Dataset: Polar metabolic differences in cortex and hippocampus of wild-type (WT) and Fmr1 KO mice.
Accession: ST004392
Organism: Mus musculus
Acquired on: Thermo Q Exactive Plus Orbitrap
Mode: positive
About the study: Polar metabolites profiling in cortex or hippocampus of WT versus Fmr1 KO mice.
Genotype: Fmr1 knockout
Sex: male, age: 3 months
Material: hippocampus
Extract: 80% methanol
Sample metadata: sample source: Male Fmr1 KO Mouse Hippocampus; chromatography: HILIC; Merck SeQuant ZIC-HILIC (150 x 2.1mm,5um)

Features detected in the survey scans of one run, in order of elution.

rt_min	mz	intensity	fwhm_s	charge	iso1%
11.51	739.899	1.1e6	10	-	-
11.51	739.765	1.1e6	17	-	-
11.51	740.032	1.0e6	10	-	-
11.51	739.732	9.8e5	10	-	-
11.51	133.097	9.8e5	20	-	-
11.51	693.593	9.6e5	11	-	-
11.51	765.447	9.3e5	19	-	-
11.51	765.205	9.0e5	16	-	-
11.51	853.459	8.1e5	13	-	-
11.51	792.641	7.9e5	19	-	-
11.51	821.886	7.7e5	14	-	-
11.51	693.749	7.7e5	7	-	-
11.51	672.637	7.3e5	7	-	-
11.51	853.497	6.7e5	7	-	-
11.51	672.757	6.1e5	20	-	-
11.51	853.574	6.0e5	11	-	-
11.51	821.737	5.9e5	7	3	106
11.51	792.426	5.6e5	10	-	-
11.51	964.603	5.4e5	9	-	-
11.51	821.812	5.4e5	13	-	-
11.51	672.879	4.8e5	13	-	-
11.51	853.650	4.5e5	10	-	-
11.51	653.001	4.5e5	16	-	-
11.51	715.482	3.1e5	11	-	-
11.51	764.273	2.3e5	14	-	-
11.54	715.901	1.1e6	6	-	-
11.54	693.719	1.1e6	9	-	-
11.54	821.997	1.1e6	9	-	-
11.54	765.377	1.0e6	9	-	-
11.54	693.561	9.9e5	13	-	-
11.54	821.961	9.4e5	10	-	-
11.54	715.967	9.4e5	11	-	-
11.54	716.128	8.6e5	10	-	-
11.54	792.783	8.1e5	11	-	-
11.54	853.380	7.6e5	10	-	-
11.54	792.677	7.3e5	16	-	-
11.54	652.852	7.0e5	7	-	-
11.54	887.556	6.6e5	10	-	-
11.54	693.094	5.9e5	13	-	-
11.54	887.436	5.8e5	11	-	-
11.54	964.559	5.7e5	11	-	-
11.54	740.065	5.5e5	7	-	-
11.54	964.647	5.2e5	14	-	-
11.54	821.775	5.1e5	16	3	128
11.54	693.499	5.1e5	14	-	-
11.54	715.419	4.0e5	11	-	-
11.54	716.743	3.5e5	22	-	-
11.54	115.087	3.3e5	20	-	-
11.54	713.575	3.0e5	11	-	-
11.54	276.155	2.5e5	14	-	-
11.54	739.031	2.4e5	14	-	-
11.56	715.870	8.1e5	9	-	-
11.56	764.650	8.0e5	9	-	-
11.56	765.515	6.5e5	11	-	-
11.56	765.170	5.9e5	11	-	-
11.56	924.536	5.4e5	13	-	-
11.56	821.848	5.3e5	22	3	88
11.56	765.136	5.2e5	4	-	-
11.56	652.971	5.1e5	11	-	-
11.56	740.132	4.6e5	14	-	-
11.56	715.451	4.5e5	13	-	-
11.56	887.756	4.5e5	9	-	-
11.56	924.454	4.5e5	13	-	-
11.56	653.090	4.1e5	16	-	-
11.56	716.291	4.0e5	7	-	-
11.56	853.305	4.0e5	7	-	-
11.56	887.836	3.2e5	14	-	-
11.56	856.613	2.4e5	9	-	-
11.59	792.569	1.1e6	13	-	-
11.59	652.942	9.5e5	10	-	-
11.59	821.923	9.1e5	17	-	-
11.59	792.713	9.0e5	17	-	-
11.59	853.535	8.4e5	10	-	-
11.59	739.698	7.6e5	11	-	-
11.59	693.812	7.6e5	11	-	-
11.59	792.497	7.3e5	14	-	-
11.59	742.530	7.1e5	10	-	-
11.59	765.412	6.9e5	20	-	-
11.59	652.882	6.8e5	13	-	-
11.59	693.843	6.7e5	13	-	-
11.59	672.666	6.5e5	13	-	-
11.59	672.606	6.5e5	14	-	-
11.59	792.068	5.9e5	10	-	-
11.59	887.716	5.5e5	13	-	-
11.59	964.691	5.5e5	14	-	-
11.59	715.547	5.4e5	11	-	-
11.59	887.595	5.0e5	16	-	-
11.59	672.818	4.9e5	20	-	-
11.59	884.472	4.6e5	9	-	-
11.59	887.516	4.4e5	16	-	-
11.59	716.351	3.8e5	14	-	-
11.59	924.579	3.8e5	11	-	-
11.59	821.698	3.4e5	17	-	-
11.59	653.059	3.4e5	13	-	-
11.59	739.198	3.2e5	14	-	-
11.59	739.131	3.2e5	22	-	-
11.61	739.932	9.7e5	17	-	-
11.61	693.531	8.7e5	14	-	-
11.61	887.637	7.2e5	13	-	-
11.61	964.733	7.0e5	16	-	-
11.61	924.496	6.9e5	14	-	-
11.61	716.226	6.4e5	11	-	-
11.61	652.912	6.3e5	19	-	-
11.61	853.345	5.2e5	14	-	-
11.61	853.614	5.2e5	10	-	-
11.61	924.663	5.0e5	11	-	-
11.61	715.837	4.9e5	19	-	-
11.61	672.576	4.8e5	22	-	-
11.61	964.906	4.8e5	6	-	-
11.61	924.704	4.3e5	11	-	-
11.61	792.857	4.2e5	19	-	-
11.61	718.546	4.0e5	6	-	-
11.61	696.153	3.9e5	11	-	-
11.61	718.708	3.9e5	14	-	-
11.61	715.352	3.0e5	16	-	-
11.61	987.876	3.0e5	13	-	-
11.61	672.059	2.8e5	11	-	-
11.61	795.318	2.3e5	16	-	-
11.63	765.239	9.1e5	14	-	-
11.63	696.185	5.9e5	10	-	-
11.63	765.481	5.7e5	19	-	-
11.63	765.100	5.3e5	13	-	-
11.63	716.193	5.2e5	16	-	-
11.63	768.032	4.5e5	19	-	-
11.63	932.829	4.2e5	14	-	-
11.63	693.468	4.0e5	13	-	-
11.63	739.662	3.9e5	10	3	215
11.63	964.820	3.7e5	19	-	-
11.63	740.099	3.6e5	16	-	-
11.63	989.115	3.3e5	17	-	-
11.63	243.026	3.1e5	14	-	-
11.63	715.805	3.1e5	16	-	-
11.63	718.609	2.3e5	13	-	-
11.66	924.622	6.7e5	19	-	-
11.66	718.513	5.0e5	6	-	-
11.66	652.823	4.5e5	17	-	-
11.66	964.778	4.5e5	20	-	-
11.66	887.677	4.1e5	13	-	-
11.66	424.102	3.7e5	19	-	-
11.66	718.675	3.4e5	12	-	-
11.66	675.029	2.6e5	10	-	-
11.66	386.061	1.8e5	10	-	-
11.68	693.780	8.1e5	16	-	-
11.68	934.277	2.1e5	26	-	-
11.71	358.030	4.1e5	19	-	-
11.71	680.999	3.3e5	17	-	-
11.71	989.997	1.9e5	10	-	-
11.73	362.985	4.2e5	20	-	-
11.73	853.497	3.2e5	13	-	-
11.75	884.947	3.6e5	23	-	-
11.75	884.419	2.1e5	10	-	-
11.75	420.969	1.5e5	19	-	-
11.78	406.145	7.9e5	16	-	-
11.78	340.019	7.7e5	16	-	-
11.78	205.118	3.2e5	20	-	-
11.78	126.022	1.3e5	36	-	-
11.80	340.063	7.5e5	25	-	-
11.80	934.219	3.3e5	16	-	-
11.80	189.135	2.9e5	25	-	-
11.83	840.548	3.5e5	9	-	-
11.83	179.048	1.6e5	35	-	-
11.85	933.163	3.0e5	14	-	-
11.85	887.753	2.4e5	7	-	-
11.85	392.130	2.2e5	17	-	-
11.85	987.462	1.8e5	20	-	-
11.85	821.886	1.7e5	12	-	-
11.87	306.075	6.2e5	17	-	-
11.87	202.180	1.2e5	33	-	-
11.92	884.894	3.4e5	27	-	-
11.95	545.966	7.7e5	19	1	26
11.95	696.182	2.5e5	15	-	-
11.95	152.057	2.2e5	48	-	-
11.95	310.087	1.9e5	41	-	-
11.95	97.992	1.7e5	28	-	-
11.95	98.097	1.6e5	13	-	-
11.99	144.982	5.5e5	15	-	-
11.99	146.980	1.7e5	20	-	-
11.99	563.978	1.5e5	12	-	-
11.99	125.038	9.8e4	15	-	-
12.02	372.035	1.8e5	19	-	-
12.02	716.161	1.3e5	15	-	-
12.04	250.038	6.5e5	19	-	-
12.04	405.009	3.2e5	19	-	-
12.07	989.056	2.2e5	13	-	-
12.14	987.587	1.7e5	10	-	-
12.14	705.054	1.1e5	9	-	-
12.16	796.317	1.7e5	10	-	-
12.16	487.213	1.6e5	10	-	-
12.19	735.944	1.2e5	12	-	-
12.19	203.150	9.1e4	9	-	-
12.24	705.222	1.4e5	10	-	-
12.24	203.007	1.0e5	10	-	-
12.26	325.160	5.9e5	20	-	-
12.26	932.884	2.8e5	12	-	-
12.31	714.641	1.6e5	10	-	-
12.33	765.308	2.9e5	14	-	-
12.33	988.288	2.6e5	35	-	-
12.33	989.114	2.5e5	16	-	-
12.33	989.994	1.9e5	13	-	-
12.33	234.077	1.3e5	13	-	-
12.36	884.576	5.1e5	13	-	-
12.36	705.138	2.7e5	7	-	-
12.38	884.682	5.0e5	10	-	-
12.38	934.164	2.1e5	10	-	-
12.38	140.143	1.3e5	42	-	-
12.41	185.111	8.9e5	6	-	-
12.41	215.154	8.5e5	10	-	-
12.41	934.108	2.4e5	42	-	-
12.43	933.941	6.1e5	43	-	-
12.43	988.878	5.9e5	27	-	-
12.43	147.106	3.2e5	10	-	-
12.43	233.169	2.3e5	20	-	-
12.45	191.077	2.0e5	38	-	-
12.45	260.171	1.7e5	13	-	-
12.48	169.095	7.8e5	32	-	-
12.48	988.347	4.6e5	26	-	-
12.48	792.534	2.9e5	20	-	-
12.48	110.072	2.7e5	53	-	-
12.48	989.055	2.7e5	14	-	-
12.48	133.097	1.2e5	14	-	-
12.50	218.186	1.0e6	27	-	-
12.50	884.787	6.0e5	22	-	-
12.50	884.471	5.8e5	10	-	-
12.50	358.200	5.3e5	24	-	-
12.50	932.774	2.7e5	20	-	-
12.50	200.139	2.4e5	23	-	-
12.53	112.076	2.8e5	24	-	-
12.53	247.178	2.5e5	22	-	-
12.53	158.173	2.5e5	80	-	-
12.53	714.809	2.4e5	13	-	-
12.53	693.626	2.1e5	17	-	-
12.55	932.830	3.2e5	17	-	-
12.55	884.893	3.1e5	26	-	-
12.55	774.668	1.7e5	9	-	-
12.55	315.187	1.6e5	16	-	-
12.55	82.066	1.3e5	16	-	-
12.57	147.119	4.2e5	19	-	-
12.57	884.524	4.1e5	7	-	-
12.57	147.118	3.5e5	20	-	-
12.57	286.055	3.5e5	17	-	-
12.57	173.128	2.3e5	19	-	-
12.57	210.108	1.8e5	35	-	-
12.57	535.188	1.8e5	12	-	-
12.60	185.111	8.1e5	7	-	-
12.60	360.032	3.4e5	17	-	-
12.60	130.091	2.9e5	19	-	-
12.60	739.900	2.3e5	12	-	-
12.60	101.108	1.9e5	17	-	-
12.62	147.108	3.7e5	14	-	-
12.62	884.415	1.8e5	16	-	-
12.62	130.032	1.6e5	25	-	-
12.65	304.066	9.7e5	17	1	13
12.65	468.182	4.3e5	14	-	-
12.65	987.699	3.7e5	12	-	-
12.65	258.061	3.0e5	14	-	-
12.65	194.045	2.7e5	19	-	-
12.65	130.082	2.4e5	17	-	-
12.65	147.121	1.6e5	14	-	-
12.65	259.190	1.4e5	25	-	-
12.65	148.060	1.1e5	22	-	-
12.67	933.551	5.6e5	30	-	-
12.67	367.134	5.4e5	17	-	-
12.67	276.071	3.9e5	16	-	-
12.67	840.399	3.4e5	30	-	-
12.67	174.124	2.3e5	22	-	-
12.67	212.055	2.2e5	17	-	-
12.69	988.642	9.6e5	33	-	-
12.69	934.164	2.1e5	17	-	-
12.69	705.139	1.4e5	7	-	-
12.72	156.077	6.7e5	52	-	-
12.72	255.097	5.0e5	35	-	-
12.72	933.497	4.5e5	40	-	-
12.72	310.087	1.2e5	10	-	-
12.72	114.111	1.1e5	14	-	-
12.74	840.648	1.8e5	14	-	-
12.74	742.496	1.4e5	9	-	-
12.74	239.148	1.3e5	9	-	-
12.74	95.061	1.0e5	9	-	-
12.77	137.046	9.0e4	7	-	-
12.81	330.073	2.7e5	55	-	-
12.81	932.664	2.5e5	13	-	-
12.81	705.305	2.0e5	16	-	-
12.81	228.232	1.4e5	17	-	-
12.84	884.839	5.0e5	13	-	-
12.84	989.053	3.1e5	17	-	-
12.84	234.077	1.3e5	25	-	-
12.86	177.102	1.5e5	65	-	-
12.89	811.087	2.9e5	9	-	-
12.89	987.466	1.5e5	10	-	-
12.89	237.164	1.2e5	16	-	-
12.91	756.882	1.9e5	19	-	-
12.91	92.037	1.6e5	98	-	-
12.91	129.055	1.1e5	13	-	-
12.91	203.006	1.0e5	9	-	-
12.94	933.443	2.3e5	13	-	-
12.94	668.014	2.1e5	9	-	-
12.94	989.114	2.0e5	20	-	-
12.94	792.607	1.8e5	16	-	-
12.94	225.131	1.2e5	22	-	-
12.96	709.514	1.6e5	17	-	-
12.96	161.079	1.6e5	65	-	-
12.96	137.065	1.2e5	25	-	-
12.98	756.948	3.0e5	33	-	-
12.98	757.215	2.3e5	27	-	-
13.01	709.764	3.6e5	27	-	-
13.01	840.603	3.5e5	7	-	-
13.01	757.148	2.7e5	27	-	-
13.01	821.959	2.1e5	16	-	-
13.01	714.892	2.1e5	17	-	-
13.01	97.992	1.3e5	22	-	-
13.03	709.702	2.8e5	33	-	-
13.03	709.640	2.8e5	20	-	-
13.03	810.945	2.2e5	17	-	-
13.03	987.351	1.9e5	16	-	-
13.06	175.109	3.4e5	30	-	-
13.06	709.889	3.4e5	19	-	-
13.06	94.066	3.1e5	13	-	-
13.06	746.475	2.6e5	22	-	-
13.06	668.188	2.3e5	12	-	-
13.06	152.057	1.9e5	26	-	-
13.08	175.111	8.5e5	27	-	-
13.08	757.015	3.2e5	19	-	-
13.08	840.452	2.2e5	13	-	-
13.08	107.049	1.3e5	26	-	-
13.10	988.819	9.1e5	23	-	-
13.10	811.014	2.5e5	27	-	-
13.10	219.083	2.0e5	25	-	-
13.10	746.610	2.0e5	12	-	-
13.10	114.103	1.9e5	25	-	-
13.10	746.343	1.8e5	22	-	-
13.10	672.696	1.4e5	13	-	-
13.10	710.076	1.2e5	12	-	-
13.13	933.608	8.1e5	14	-	-
13.13	933.885	8.1e5	66	-	-
13.13	386.206	6.4e5	27	1	17
13.13	709.827	4.5e5	12	-	-
13.13	988.936	4.4e5	17	-	-
13.13	349.230	4.2e5	16	-	-
13.13	934.108	3.7e5	20	-	-
13.13	757.082	3.7e5	29	-	-
13.13	932.833	2.2e5	23	-	-
13.13	799.724	1.8e5	19	-	-
13.13	839.548	1.5e5	9	-	-
13.15	157.108	3.1e5	27	-	-
13.15	884.471	2.6e5	10	-	-
13.15	710.015	2.2e5	26	-	-
13.15	238.115	1.8e5	23	-	-
13.15	179.090	1.5e5	25	-	-
13.18	197.101	8.4e5	23	-	-
13.18	175.096	2.8e5	20	-	-
13.18	371.212	2.1e5	16	-	-
13.20	175.125	6.1e5	27	-	-
13.20	177.123	3.8e5	30	-	-
13.20	988.290	2.6e5	26	-	-
13.22	122.076	4.2e5	28	-	-
13.22	737.939	2.6e5	19	-	-
13.22	668.073	2.2e5	14	-	-
13.22	990.993	1.1e5	13	-	-
13.25	933.996	4.9e5	26	-	-
13.25	840.495	2.5e5	10	-	-
13.25	252.163	2.3e5	20	-	-
13.25	987.700	1.5e5	16	-	-
13.27	112.087	2.0e5	38	-	-
13.30	260.171	7.4e5	29	-	-
13.30	668.132	3.7e5	29	-	-
13.30	709.577	1.8e5	12	-	-
13.32	738.006	2.2e5	29	-	-
13.32	932.774	1.9e5	12	-	-
13.32	987.643	1.4e5	6	-	-
13.34	884.997	1.7e5	19	-	-
13.34	451.119	1.1e5	12	-	-
13.37	738.206	1.3e5	16	-	-
13.39	175.113	3.6e5	12	-	-
13.39	932.664	1.7e5	9	3	103
13.42	884.944	1.6e5	29	-	-
13.47	988.996	3.1e5	38	-	-
13.49	931.215	1.4e5	10	-	-
13.49	746.476	1.3e5	19	-	-
13.49	131.162	7.0e4	15	-	-
13.51	709.640	1.2e5	9	-	-
13.51	790.648	1.0e5	17	-	-
13.51	102.055	8.5e4	48	-	-
13.54	739.967	1.2e5	13	-	-
13.56	988.233	1.1e5	10	-	-
13.56	934.218	1.0e5	35	-	-
13.59	884.368	1.2e5	22	-	-
13.59	176.961	8.0e4	117	-	-
13.59	133.101	5.6e4	9	-	-
13.61	756.949	1.1e5	7	-	-
13.61	144.113	9.9e4	23	-	-
13.61	161.980	7.5e4	12	-	-
13.61	116.107	7.1e4	29	-	-
13.64	884.471	1.7e5	13	-	-
13.64	987.700	1.1e5	22	-	-
13.64	95.086	7.8e4	25	-	-
13.64	339.264	6.9e4	29	-	-
13.64	172.169	6.7e4	13	-	-
13.64	348.070	6.3e4	23	-	-
13.66	709.701	1.3e5	15	-	-
13.68	933.441	1.7e5	16	-	-
